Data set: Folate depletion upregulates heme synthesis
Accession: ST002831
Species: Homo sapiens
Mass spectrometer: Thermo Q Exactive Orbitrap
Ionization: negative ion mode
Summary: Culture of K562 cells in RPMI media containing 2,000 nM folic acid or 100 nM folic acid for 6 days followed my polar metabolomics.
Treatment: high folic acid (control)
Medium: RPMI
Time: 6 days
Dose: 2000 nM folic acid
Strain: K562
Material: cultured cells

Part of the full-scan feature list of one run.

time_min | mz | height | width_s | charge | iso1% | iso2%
9.83 | 84.009 | 8.7e4 | 67 | - | - | -
9.83 | 281.078 | 8.7e4 | 7 | - | - | -
9.85 | 301.065 | 4.1e5 | 8 | 1 | 10 | -
9.87 | 201.040 | 5.6e5 | 13 | 1 | 12 | -
9.87 | 315.096 | 3.9e5 | 9 | 1 | 10 | -
9.87 | 215.020 | 3.6e5 | 32 | - | - | -
9.87 | 249.025 | 2.2e5 | 13 | - | - | -
9.87 | 196.025 | 1.8e5 | 19 | - | - | -
9.87 | 343.048 | 1.6e5 | 7 | 1 | 5 | 30
9.87 | 342.046 | 1.2e5 | 16 | - | - | -
9.87 | 154.998 | 1.0e5 | 28 | - | - | -
9.87 | 200.056 | 8.9e4 | 15 | - | - | -
9.89 | 364.052 | 7.5e5 | 14 | 1 | 14 | -
9.89 | 320.062 | 3.1e5 | 25 | - | - | -
9.89 | 367.051 | 2.0e5 | 13 | - | - | -
9.89 | 280.056 | 1.3e5 | 14 | - | - | -
9.89 | 321.046 | 1.1e5 | 17 | - | - | -
9.90 | 181.014 | 7.3e5 | 24 | 1 | 10 | -
9.90 | 137.040 | 4.5e5 | 9 | - | - | -
9.90 | 187.988 | 4.2e5 | 11 | - | - | -
9.90 | 211.025 | 3.5e5 | 24 | - | - | -
9.90 | 273.025 | 3.1e5 | 17 | 1 | 12 | -
9.90 | 133.027 | 2.6e5 | 11 | - | - | -
9.90 | 275.041 | 2.1e5 | 18 | - | - | -
9.90 | 247.045 | 1.8e5 | 16 | - | - | -
9.90 | 189.004 | 1.8e5 | 17 | - | - | -
9.90 | 386.073 | 1.5e5 | 13 | 1 | 25 | -
9.90 | 284.041 | 1.0e5 | 16 | - | - | -
9.90 | 317.030 | 8.8e4 | 9 | - | - | -
9.90 | 337.041 | 8.7e4 | 8 | - | - | -
9.92 | 337.077 | 1.7e5 | 12 | - | - | -
9.92 | 354.072 | 1.7e5 | 10 | 1 | 20 | -
9.92 | 272.054 | 1.1e5 | 9 | - | - | -
9.92 | 385.041 | 1.0e5 | 12 | - | - | -
9.92 | 269.041 | 9.6e4 | 12 | - | - | -
9.94 | 267.014 | 8.0e5 | 84 | 1 | 14 | -
9.94 | 304.044 | 3.7e5 | 7 | - | - | -
9.94 | 198.041 | 2.5e5 | 17 | - | - | -
9.94 | 244.046 | 1.7e5 | 20 | - | - | -
9.94 | 314.052 | 1.4e5 | 12 | - | - | -
